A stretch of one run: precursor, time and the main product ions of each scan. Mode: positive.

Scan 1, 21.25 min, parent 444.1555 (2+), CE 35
162.928 | 1
236.004 | 4
295.977 | 1
316.981 | 2
340.014 | 100
340.788 | 4
397.228 | 1
398.110 | 3
425.042 | 2
469.912 | 2
471.192 | 6

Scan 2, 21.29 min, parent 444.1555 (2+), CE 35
162.966 | 1
235.912 | 4
296.054 | 1
317.003 | 3
339.996 | 100
340.708 | 3
397.088 | 1
398.153 | 3
425.189 | 2
470.011 | 1
471.249 | 6

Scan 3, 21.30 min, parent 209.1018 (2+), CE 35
106.212 | 2
129.012 | 3
135.028 | 3
144.949 | 11
149.052 | 3
151.062 | 2
153.057 | 6
162.927 | 100
167.134 | 2
173.009 | 6
176.924 | 2
181.158 | 11
191.064 | 30
192.938 | 6

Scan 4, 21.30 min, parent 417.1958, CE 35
123.082 | 5
124.017 | 4
134.031 | 12
152.015 | 14
168.975 | 35
170.023 | 39
270.014 | 5
288.238 | 4
332.303 | 31
338.200 | 10
356.239 | 41
374.227 | 100
400.203 | 92
401.266 | 5

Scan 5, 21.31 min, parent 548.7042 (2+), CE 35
200.406 | 14
217.230 | 22
338.890 | 19
340.004 | 83
341.176 | 12
382.968 | 20
387.255 | 14
414.272 | 14
443.314 | 12
444.009 | 100
449.715 | 16
530.237 | 32
531.419 | 22
617.669 | 14

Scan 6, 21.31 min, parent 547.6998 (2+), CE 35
261.857 | 30
320.832 | 65
338.956 | 99
365.248 | 100
415.154 | 31
418.462 | 87
433.506 | 62
442.844 | 95
457.210 | 33
461.278 | 34
484.101 | 67
511.286 | 39
521.518 | 62
530.215 | 62

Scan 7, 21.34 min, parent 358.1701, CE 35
114.967 | 7
162.959 | 3
178.154 | 4
196.179 | 5
208.939 | 9
225.966 | 2
240.734 | 2
258.045 | 6
258.898 | 33
294.163 | 19
294.936 | 100
339.239 | 3
340.151 | 10
340.882 | 46

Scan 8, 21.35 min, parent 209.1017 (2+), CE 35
108.984 | 5
125.112 | 4
129.016 | 5
145.072 | 17
148.982 | 5
153.037 | 7
162.413 | 12
163.016 | 100
166.918 | 7
173.018 | 8
179.048 | 5
181.202 | 10
190.997 | 53
192.989 | 10

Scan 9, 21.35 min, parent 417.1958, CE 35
123.961 | 3
134.106 | 3
152.085 | 12
168.908 | 28
170.015 | 50
286.345 | 8
296.272 | 6
314.359 | 3
332.158 | 28
338.288 | 9
356.214 | 36
372.000 | 5
374.224 | 100
400.229 | 72

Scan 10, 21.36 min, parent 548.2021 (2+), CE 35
213.159 | 11
296.716 | 8
299.044 | 7
309.466 | 13
340.083 | 100
340.777 | 28
378.392 | 17
387.531 | 27
416.910 | 16
425.010 | 9
443.944 | 80
513.116 | 16
530.138 | 14
532.452 | 8

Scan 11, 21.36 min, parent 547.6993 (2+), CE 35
211.064 | 18
250.840 | 21
274.227 | 36
339.234 | 100
367.117 | 14
400.328 | 37
415.206 | 39
417.974 | 20
431.868 | 17
443.023 | 37
454.380 | 14
468.989 | 20
529.366 | 14
617.167 | 24

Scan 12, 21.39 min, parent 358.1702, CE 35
114.896 | 6
133.100 | 2
148.102 | 3
178.048 | 6
196.138 | 8
208.836 | 14
226.029 | 4
259.197 | 10
277.000 | 2
294.883 | 100
338.810 | 4
339.682 | 5
340.283 | 24
340.914 | 33

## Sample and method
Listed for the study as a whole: Petroselinum crispum, blank sample
MS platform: LTQ-FT (Thermo Fisher Scientific)
Run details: tissue: shoot; treatment: cultivation shelf grown, 34S labeled; organism: Petroselinum crispum
Dataset: LC-MS analysis of parsley
Accession: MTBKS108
